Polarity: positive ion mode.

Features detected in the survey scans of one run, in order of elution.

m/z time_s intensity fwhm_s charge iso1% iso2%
135.011 1045 1.0e1 3 - - -
601.542 1046 5.1e1 8 - - -
661.644 1046 4.8e1 12 - - -
549.510 1046 4.2e1 14 - - -
711.680 1046 2.9e1 4 - - -
598.527 1046 2.8e1 7 - - -
543.464 1046 2.6e1 5 - - -
534.505 1046 5.0e1 18 - - -
401.297 1046 4.5e1 10 - - -
673.631 1046 4.3e1 6 - - -
657.603 1046 4.2e1 9 - - -
526.434 1046 3.2e1 8 - - -
498.505 1046 2.4e1 5 - - -
528.556 1046 2.0e1 3 - - -
778.749 1046 1.7e1 5 - - -
615.558 1047 4.5e1 13 - - -
642.603 1047 3.9e1 7 - - -
716.709 1047 3.6e1 3 - - -
533.480 1047 3.5e1 11 - - -
570.499 1047 3.2e1 6 - - -
494.481 1047 2.2e1 5 - - -
748.572 1047 1.8e1 4 - - -
677.671 1047 4.3e1 5 - - -
539.538 1047 3.8e1 6 - - -
698.652 1047 3.5e1 2 - - -
714.689 1047 3.4e1 3 - - -
516.446 1047 1.6e1 6 - - -
530.467 1048 2.3e1 8 - - -
540.434 1048 1.9e1 6 - - -
503.441 1048 1.4e1 6 - - -
486.515 1048 1.3e1 4 - - -
684.625 1048 5.0e1 9 - - -
614.552 1048 4.7e1 3 - - -
732.712 1048 3.7e1 3 - - -
685.626 1048 3.6e1 9 - - -
711.662 1048 3.5e1 5 - - -
754.702 1048 2.5e1 5 - - -
752.739 1048 2.1e1 3 - - -
583.480 1048 1.6e1 5 - - -
136.024 1048 1.2e1 5 - - -
524.516 1049 5.2e1 11 - - -
589.551 1049 4.8e1 7 - - -
572.519 1049 3.7e1 4 - - -
587.538 1049 3.7e1 4 - - -
663.479 1049 3.6e1 3 - - -
520.490 1049 3.5e1 3 - - -
691.704 1049 2.9e1 4 - - -
570.607 1049 2.7e1 7 - - -
691.509 1049 2.5e1 5 - - -
556.582 1049 2.4e1 3 - - -
424.369 1049 1.7e1 6 - - -
490.436 1049 1.3e1 4 - - -
173.082 1049 1.0e1 4 - - -
551.538 1049 4.7e1 11 - - -
574.533 1049 4.2e1 6 - - -
535.505 1049 4.1e1 8 - - -
712.679 1049 3.6e1 4 - - -
487.371 1049 3.0e1 6 - - -
705.692 1049 2.8e1 8 - - -
217.107 1049 2.7e1 4 - - -
766.753 1049 1.4e1 4 - - -
147.935 1049 1.0e1 3 - - -
563.535 1050 4.7e1 7 - - -
629.580 1050 4.4e1 12 - - -
724.684 1050 3.8e1 6 - - -
573.513 1050 3.2e1 4 - - -
612.541 1050 3.1e1 5 - - -
558.492 1050 2.9e1 6 - - -
498.514 1050 2.5e1 7 - - -
707.675 1050 5.0e1 7 - - -
585.540 1050 3.6e1 4 - - -
613.542 1050 2.9e1 4 - - -
493.457 1050 2.7e1 5 - - -
667.701 1050 2.6e1 4 - - -
749.682 1050 2.1e1 3 - - -
755.724 1050 1.5e1 4 - - -
643.594 1051 5.1e1 6 - - -
734.716 1051 4.4e1 5 - - -
718.714 1051 3.7e1 3 - - -
313.239 1051 3.2e1 18 - - -
765.552 1051 2.6e1 6 - - -
556.474 1051 2.0e1 5 - - -
500.527 1051 1.4e1 5 - - -
454.378 1051 1.3e1 4 - - -
577.548 1051 4.6e1 3 - - -
443.329 1051 3.6e1 9 - - -
557.486 1051 3.0e1 4 - - -
757.701 1051 2.1e1 5 - - -
679.474 1051 1.3e1 4 - - -
124.092 1051 1.2e1 6 - - -
557.473 1052 3.0e1 5 - - -
738.678 1052 2.7e1 5 - - -
541.560 1052 2.3e1 11 - - -
261.135 1052 1.9e1 7 - - -
540.548 1052 5.0e1 9 - - -
510.508 1052 3.4e1 8 - - -
753.731 1052 1.8e1 7 - - -
355.277 1052 1.4e1 6 - - -
595.594 1053 5.1e1 3 - - -
567.566 1053 4.9e1 9 - - -
